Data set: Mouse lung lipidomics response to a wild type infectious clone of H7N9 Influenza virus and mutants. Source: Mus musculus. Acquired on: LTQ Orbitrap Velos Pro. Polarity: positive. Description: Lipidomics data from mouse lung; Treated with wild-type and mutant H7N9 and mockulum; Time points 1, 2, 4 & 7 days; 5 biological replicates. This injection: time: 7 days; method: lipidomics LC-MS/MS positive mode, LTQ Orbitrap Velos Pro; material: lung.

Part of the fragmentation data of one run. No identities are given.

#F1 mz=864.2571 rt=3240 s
# MAJOR (over 40%)
355.096 815.257
# MODERATE (10 to 40%)
184.012 281.095 371.114 429.137 445.133 503.147 577.073 782.695 829.256
# MINOR (up to 10%)
185.052 221.127 250.977 266.984 341.061 519.183 593.205 799.203 814.248 845.832 846.731

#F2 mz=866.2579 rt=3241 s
# MAJOR (over 40%)
355.089 357.159 817.158
# MODERATE (10 to 40%)
281.087 356.152 371.101 431.252 445.199 447.212 503.192 504.196 505.235 579.214 831.280
# MINOR (up to 10%)
282.119 283.159 372.079 373.177 429.160 430.180 446.202 681.675

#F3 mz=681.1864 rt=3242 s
# MAJOR (over 40%)
237.078
# MODERATE (10 to 40%)
163.060 299.060
# MINOR (up to 10%)
149.044 167.055 181.070 184.072 221.083 223.063 225.042 239.094 241.036 281.050 285.008 297.043 311.097 341.016 355.068 359.027

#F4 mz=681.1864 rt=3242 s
# MAJOR (over 40%)
237.026
# MODERATE (10 to 40%)
162.989 311.101 385.080 459.111
# MINOR (up to 10%)
184.011 206.986 222.984 281.042 355.080 429.105 503.099 662.469 663.499

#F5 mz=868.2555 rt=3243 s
# MAJOR (over 40%)
357.043 819.118 833.223
# MODERATE (10 to 40%)
355.064 356.062 358.034 359.062 373.107 431.109 447.189 505.128
# MINOR (up to 10%)
280.966 283.069 449.076 504.208 506.226 507.237 579.148 580.285 581.273 683.687 817.527

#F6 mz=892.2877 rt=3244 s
# MAJOR (over 40%)
355.070 815.210
# MODERATE (10 to 40%)
281.006 341.025 371.072 429.113 445.171 503.134 577.103 829.263
# MINOR (up to 10%)
237.073 250.948 266.944 415.056 519.124 593.337 607.180 637.696 707.788 814.134 873.754 874.650

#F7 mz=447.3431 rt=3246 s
# MAJOR (over 40%)
141.076 289.103
# MODERATE (10 to 40%)
85.096 99.130 307.171 431.162
# MINOR (up to 10%)
139.942 148.971 167.062 287.780 289.914 343.157

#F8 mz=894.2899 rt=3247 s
# MAJOR (over 40%)
355.095 357.165 817.234
# MODERATE (10 to 40%)
281.172 341.138 356.182 371.130 372.248 373.229 429.275 431.263 445.291 447.220 503.204 504.266 505.234 521.433 579.211 831.354
# MINOR (up to 10%)
342.082 446.209 577.439

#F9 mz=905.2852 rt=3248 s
# MAJOR (over 40%)
782.578 844.626 869.798 887.202 887.885
# MODERATE (10 to 40%)
184.036 277.102 385.417 504.549 543.807 603.669 623.493 663.607 686.984 788.050 828.896 842.803 845.792 853.230 860.541 868.999 903.690

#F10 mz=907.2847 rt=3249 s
# MAJOR (over 40%)
888.848 889.903
# MODERATE (10 to 40%)
504.144 505.286 506.380 564.394 589.722 594.485 596.613 651.302 679.694 733.656 735.743 761.600 762.636 776.576 787.643 806.689 810.850 847.659 862.647 869.637

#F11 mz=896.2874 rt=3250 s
# MAJOR (over 40%)
355.134 357.100 358.143 819.154
# MODERATE (10 to 40%)
343.135 356.127 359.130 372.265 433.154 445.146 446.220 447.253 448.302 505.328 506.258 507.282 523.181 580.248 581.161 825.826 832.530 833.420

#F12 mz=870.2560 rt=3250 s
# MAJOR (over 40%)
184.072
# MINOR (up to 10%)
98.016 98.979 228.140 252.752 279.239 307.254 330.747 465.538 472.540 504.501 589.912 635.228 702.271 729.710

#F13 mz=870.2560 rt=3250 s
# MAJOR (over 40%)
821.264
# MODERATE (10 to 40%)
356.154 357.158 358.070 359.147 507.172 835.281
# MINOR (up to 10%)
283.061 284.119 355.128 360.186 374.136 375.044 431.204 432.289 433.163 447.223 449.270 581.191 729.721 820.577 852.903

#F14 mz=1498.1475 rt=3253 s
# MAJOR (over 40%)
184.072
# MODERATE (10 to 40%)
185.076 186.076
# MINOR (up to 10%)
124.999 187.079 303.110 528.310 651.364 762.597 893.760 902.809 1166.344 1169.088 1263.022 1298.220

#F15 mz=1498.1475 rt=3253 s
# MAJOR (over 40%)
735.671 736.641 737.677 761.630 762.665 763.645
# MODERATE (10 to 40%)
734.696 738.651 750.624 751.654 760.725 764.728 775.549 776.665 777.745 1439.208
# MINOR (up to 10%)
749.660 778.751 919.849 945.831 946.859 1438.319

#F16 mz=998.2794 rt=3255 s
# MAJOR (over 40%)
429.140 963.252
# MODERATE (10 to 40%)
281.149 341.134 355.126 371.169 445.273 503.230
# MINOR (up to 10%)
250.850 265.037 266.994 327.016 519.179 593.374 651.197 725.111 854.726 896.841 946.511 947.251 961.630 980.004

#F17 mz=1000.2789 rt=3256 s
# MAJOR (over 40%)
965.311
# MODERATE (10 to 40%)
281.070 283.110 355.104 356.177 357.063 371.121 429.155 430.193 431.015 504.133 505.114 964.124
# MINOR (up to 10%)
267.048 281.963 340.998 343.120 373.229 503.171 520.885 949.313 982.321

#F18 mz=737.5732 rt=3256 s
# MAJOR (over 40%)
184.072
# MODERATE (10 to 40%)
185.076 186.077
# MINOR (up to 10%)
98.984 104.107 124.999 126.002 127.003 187.080

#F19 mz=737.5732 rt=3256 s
# MAJOR (over 40%)
184.029 184.997
# MODERATE (10 to 40%)
186.034
# MINOR (up to 10%)
187.007 499.497

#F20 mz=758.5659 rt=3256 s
# MAJOR (over 40%)
184.062 698.602
# MODERATE (10 to 40%)
699.575
# MINOR (up to 10%)
185.038 281.040 496.564 502.425 574.647 575.622 577.615 617.685 697.548 740.677

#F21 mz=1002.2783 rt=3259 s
# MAJOR (over 40%)
966.753 967.473
# MODERATE (10 to 40%)
283.153 357.180 373.295 430.187 431.216 432.257 503.167 504.131 505.226
# MINOR (up to 10%)
281.180 284.121 341.158 344.119 355.282 417.346 429.183 433.198 446.216 506.265 762.759

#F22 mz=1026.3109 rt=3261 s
# MAJOR (over 40%)
281.080 355.174 371.128 429.182 430.176 503.238 504.146 964.361
# MODERATE (10 to 40%)
282.041 325.054 342.117 356.200 372.130 416.156 445.505 446.209 741.105
# MINOR (up to 10%)
265.054 325.992 341.172 527.690 948.291

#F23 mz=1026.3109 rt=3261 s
# MAJOR (over 40%)
280.981 355.142 429.066 503.121 963.274
# MODERATE (10 to 40%)
341.017 371.080 445.139
# MINOR (up to 10%)
221.057 223.084 249.058 251.026 265.046 267.026 325.022 415.122 519.254 551.465 725.241 741.508 946.950 1009.064

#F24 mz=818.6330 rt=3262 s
# MAJOR (over 40%)
677.672 760.680
# MODERATE (10 to 40%)
184.059
# MINOR (up to 10%)
633.731 676.817 678.558 758.862 761.773 800.622

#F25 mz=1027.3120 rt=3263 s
# MAJOR (over 40%)
281.085 282.034 355.201 356.157 357.034 429.184 430.143 431.208 503.167 504.210 505.187 966.396
# MODERATE (10 to 40%)
267.278 283.059 343.055 358.218 371.141 372.135 432.200 445.096 448.222 506.186

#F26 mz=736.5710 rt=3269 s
# MAJOR (over 40%)
184.072
# MODERATE (10 to 40%)
185.076 186.077
# MINOR (up to 10%)
124.999

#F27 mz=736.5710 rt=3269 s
# MAJOR (over 40%)
184.018
# MODERATE (10 to 40%)
185.018 186.016
# MINOR (up to 10%)
479.509 498.414

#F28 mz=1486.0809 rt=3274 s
# MAJOR (over 40%)
627.640 676.586 735.748 736.713 737.826 749.690 750.813 751.818 752.661 768.709 1427.333
# MODERATE (10 to 40%)
341.359 478.694 577.420 601.903 718.650 734.721 738.765 821.972 858.788 1093.186 1095.873

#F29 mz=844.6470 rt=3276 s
# MAJOR (over 40%)
659.682 703.626
# MODERATE (10 to 40%)
184.050 826.685
# MINOR (up to 10%)
218.074 506.459 508.389 533.509 551.704 588.448 603.868 605.554 657.630 658.797 743.150 746.653 771.791 785.044 785.676 786.727 801.673 808.765

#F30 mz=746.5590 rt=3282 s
# MAJOR (over 40%)
184.010 605.591
# MODERATE (10 to 40%)
577.590 604.615
# MINOR (up to 10%)
184.909 603.615 606.489 623.634 686.596 687.579 703.631 728.572

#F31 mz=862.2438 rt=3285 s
# MAJOR (over 40%)
184.048
# MODERATE (10 to 40%)
371.212 429.137 445.233
# MINOR (up to 10%)
184.805 266.934 341.113 355.109 504.420 519.323 655.788 676.792 677.668 678.632 760.769 775.633 801.706 802.633 803.636 824.548 843.816 844.742

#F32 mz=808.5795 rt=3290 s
# MAJOR (over 40%)
749.562
# MODERATE (10 to 40%)
184.010 625.601
# MINOR (up to 10%)
603.687 623.595 667.635 750.316

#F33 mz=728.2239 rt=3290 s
# MAJOR (over 40%)
364.277 365.300 587.622
# MODERATE (10 to 40%)
363.313 366.283 586.563 669.547 709.642 710.654
# MINOR (up to 10%)
184.012 237.127 388.379 389.359 390.380 391.379 392.332 545.531 577.241 588.303 629.670 651.346 668.663

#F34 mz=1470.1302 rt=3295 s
# MAJOR (over 40%)
734.619 735.639 736.644
# MODERATE (10 to 40%)
749.656
# MINOR (up to 10%)
737.709 748.642 750.675 820.811 917.737 918.709 919.693 1411.264

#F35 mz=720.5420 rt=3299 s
# MAJOR (over 40%)
184.015 551.510 579.563
# MODERATE (10 to 40%)
577.569 578.591
# MINOR (up to 10%)
169.984 185.014 280.262 552.141 580.515 702.610

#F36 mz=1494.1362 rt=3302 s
# MAJOR (over 40%)
734.644 760.660
# MODERATE (10 to 40%)
748.682 774.715
# MINOR (up to 10%)
735.528 761.735 762.711 845.761 917.720 943.704 1435.256

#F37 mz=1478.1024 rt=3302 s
# MAJOR (over 40%)
718.720 734.814 744.724 760.752
# MODERATE (10 to 40%)
710.634 717.682 734.079 746.558 748.645 758.805 774.830 917.749 943.749
# MINOR (up to 10%)
665.519 720.802 755.434 762.728 785.870 786.685 877.440 925.800 1405.408

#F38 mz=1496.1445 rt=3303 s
# MAJOR (over 40%)
734.644 735.685 736.672 760.708 761.690 762.680
# MODERATE (10 to 40%)
748.715 749.710 775.774 776.786
# MINOR (up to 10%)
750.740 763.777 774.714 847.696 917.886 918.775 919.860 943.856 944.811 945.857 1436.449 1437.371

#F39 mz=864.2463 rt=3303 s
# MAJOR (over 40%)
184.014
# MODERATE (10 to 40%)
184.941 355.058 782.692
# MINOR (up to 10%)
262.026 283.284 341.032 357.176 371.159 429.196 430.170 445.213 503.207 519.325 577.131 776.696 804.716 805.719 815.352 829.317 845.844 846.725

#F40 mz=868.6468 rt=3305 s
# MAJOR (over 40%)
683.749 810.772
# MODERATE (10 to 40%)
809.693 850.710
# MINOR (up to 10%)
184.112 404.426 504.389 505.360 584.399 627.611 681.944 684.538 768.529 770.537 781.754 803.776 808.661 819.376 832.866 833.518 837.000 851.669

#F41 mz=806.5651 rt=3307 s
# MAJOR (over 40%)
184.012 665.632
# MODERATE (10 to 40%)
746.622 747.573 763.562
# MINOR (up to 10%)
496.456 550.396 621.633 622.639 623.658 637.647 651.654 663.709 664.724 666.422 683.656 743.778 745.966 748.639 762.804 787.717 788.612

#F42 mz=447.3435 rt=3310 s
# MAJOR (over 40%)
141.035 289.047
# MODERATE (10 to 40%)
85.077 99.073 307.099 431.136
# MINOR (up to 10%)
148.965 287.192

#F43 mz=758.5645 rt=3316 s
# MAJOR (over 40%)
184.050 698.575
# MODERATE (10 to 40%)
699.561
# MINOR (up to 10%)
184.793 281.051 294.310 496.480 502.483 503.270 573.584 574.602 575.643 577.672 603.640 617.641 697.677 740.774

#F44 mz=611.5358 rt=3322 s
# MAJOR (over 40%)
279.258 283.268 355.086 356.069 593.594
# MODERATE (10 to 40%)
255.269 284.260 311.293 357.096
# MINOR (up to 10%)
221.106 277.294 281.161 295.325 312.283 313.323 329.381 371.241 372.112 537.590 575.624 578.274 594.504

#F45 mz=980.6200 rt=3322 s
# MAJOR (over 40%)
503.196 922.758 963.023
# MODERATE (10 to 40%)
246.917 281.256 355.224 429.321 506.302 577.711 623.690 653.597 679.776 694.599 785.444 786.747 835.852 916.915 921.699 924.743 936.107 945.779 948.749

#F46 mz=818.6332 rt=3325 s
# MAJOR (over 40%)
183.985 633.655 677.641 759.649 760.672
# MODERATE (10 to 40%)
758.620 800.766
# MINOR (up to 10%)
550.462 562.603 632.787 634.483 635.682 639.017 675.353 676.479 695.696 734.788 761.571 774.557 775.572 799.850 801.734

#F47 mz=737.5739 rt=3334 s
# MAJOR (over 40%)
184.072
# MODERATE (10 to 40%)
185.076 186.076
# MINOR (up to 10%)
104.107 124.999 187.080 266.284 267.286 268.289

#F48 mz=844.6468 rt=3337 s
# MAJOR (over 40%)
659.751 786.639
# MODERATE (10 to 40%)
703.714 826.777
# MINOR (up to 10%)
184.042 268.117 356.428 551.814 657.814 659.069 660.618 661.532 672.753 675.711 700.849 763.792 784.298 785.557 798.720 799.953 808.834 812.719

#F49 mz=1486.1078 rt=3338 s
# MAJOR (over 40%)
627.686 736.663 749.776 751.303 752.281
# MODERATE (10 to 40%)
496.391 570.463 653.529 665.529 734.715 735.923 738.766 748.861 754.716 763.778 764.755 765.775 935.588 1156.240 1311.822 1426.275
# MINOR (up to 10%)
737.544

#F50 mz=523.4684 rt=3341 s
# MAJOR (over 40%)
211.165 239.177
# MODERATE (10 to 40%)
109.078 123.072 137.059 221.161 267.168
# MINOR (up to 10%)
111.096 125.025 139.096 151.068 165.148 193.135 229.191 257.198 285.179 295.258 504.535 505.431

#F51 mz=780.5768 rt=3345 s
# MAJOR (over 40%)
390.320 391.298 392.291
# MODERATE (10 to 40%)
389.372 639.604 721.578 762.625
# MINOR (up to 10%)
184.022 292.359 387.330 393.345 394.293 395.322 396.337 597.548 600.694 611.676 612.708 638.627 720.721 737.682 761.746

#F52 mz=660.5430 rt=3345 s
# MAJOR (over 40%)
314.307 643.636
# MODERATE (10 to 40%)
313.307 315.290 625.608
# MINOR (up to 10%)
227.236 293.227 294.253 295.276 311.282 312.269 337.249 363.347 385.338 386.370 387.348 519.670 642.840 644.756

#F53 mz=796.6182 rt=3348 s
# MAJOR (over 40%)
184.080 655.661
# MODERATE (10 to 40%)
654.672
# MINOR (up to 10%)
185.058 555.459 556.518 613.689 627.698 653.700 656.442 737.706 753.671

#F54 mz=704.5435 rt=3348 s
# MAJOR (over 40%)
184.072 340.291
# MODERATE (10 to 40%)
314.275 339.288 341.294
# MINOR (up to 10%)
95.085 124.999 185.076 266.254 266.283 267.286 268.290 293.301 313.272 315.279 364.259 365.263 366.265 390.275 391.280 392.280 686.535

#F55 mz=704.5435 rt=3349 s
# MAJOR (over 40%)
364.286 365.264 366.264 686.622
# MODERATE (10 to 40%)
184.028 339.311 340.307 341.297 390.290 391.283 392.294
# MINOR (up to 10%)
185.018 266.328 313.269 314.282 315.288 563.658 684.686 685.712 687.556

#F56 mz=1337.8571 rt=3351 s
# MAJOR (over 40%)
606.558 614.813 630.827 786.717 940.077 957.054 971.926 1278.172 1320.073
# MODERATE (10 to 40%)
384.031 425.301 520.104 632.742 729.471 750.046 772.562 792.831 1029.984 1032.157 1081.835 1278.998 1296.917

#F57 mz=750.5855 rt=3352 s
# MAJOR (over 40%)
184.013
# MODERATE (10 to 40%)
184.990 186.009 364.287 390.279 626.607
# MINOR (up to 10%)
361.253 365.320 387.310 392.333 567.556 609.663 625.663 652.650 690.551 691.639 706.519 707.608 732.521

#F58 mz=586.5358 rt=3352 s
# MAJOR (over 40%)
523.545 530.463 568.606
# MODERATE (10 to 40%)
250.225 264.280 267.210 285.286 313.371 375.364 391.405 505.325 526.503 541.330 542.392 550.493 551.543 554.637 569.528
# MINOR (up to 10%)
262.298 311.289 512.544 528.531

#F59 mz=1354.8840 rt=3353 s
# MAJOR (over 40%)
761.763 790.903 1152.135 1236.614 1241.324 1293.476 1296.296 1319.025
# MODERATE (10 to 40%)
599.704 621.372 664.895 718.785 1072.972 1155.008

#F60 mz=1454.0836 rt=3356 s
# MAJOR (over 40%)
718.664 719.658 720.670 734.646 735.669 736.637
# MODERATE (10 to 40%)
706.696 732.692 733.768 748.722 749.801 750.778 1395.260
# MINOR (up to 10%)
737.422 760.882 902.008 902.824 903.839 918.813 919.753 1282.078 1436.293

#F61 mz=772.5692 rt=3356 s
# MAJOR (over 40%)
184.072
# MODERATE (10 to 40%)
146.981 185.076 729.477
# MINOR (up to 10%)
120.966 125.000 147.984 148.987 162.955 164.008 186.077 373.116 489.236 566.520 567.524 588.500 589.507 631.490 631.576 648.566 713.411 713.509

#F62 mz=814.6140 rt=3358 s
# MAJOR (over 40%)
184.035
# MODERATE (10 to 40%)
184.988 771.591
# MINOR (up to 10%)
185.998 295.226 629.635 673.612 691.631 754.599 755.589 796.690

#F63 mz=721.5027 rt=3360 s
# MAJOR (over 40%)
184.047 184.997
# MODERATE (10 to 40%)
186.035
# MINOR (up to 10%)
187.094 479.495 480.446 481.409 551.769 552.730 580.735 597.565 662.151 689.476 703.693
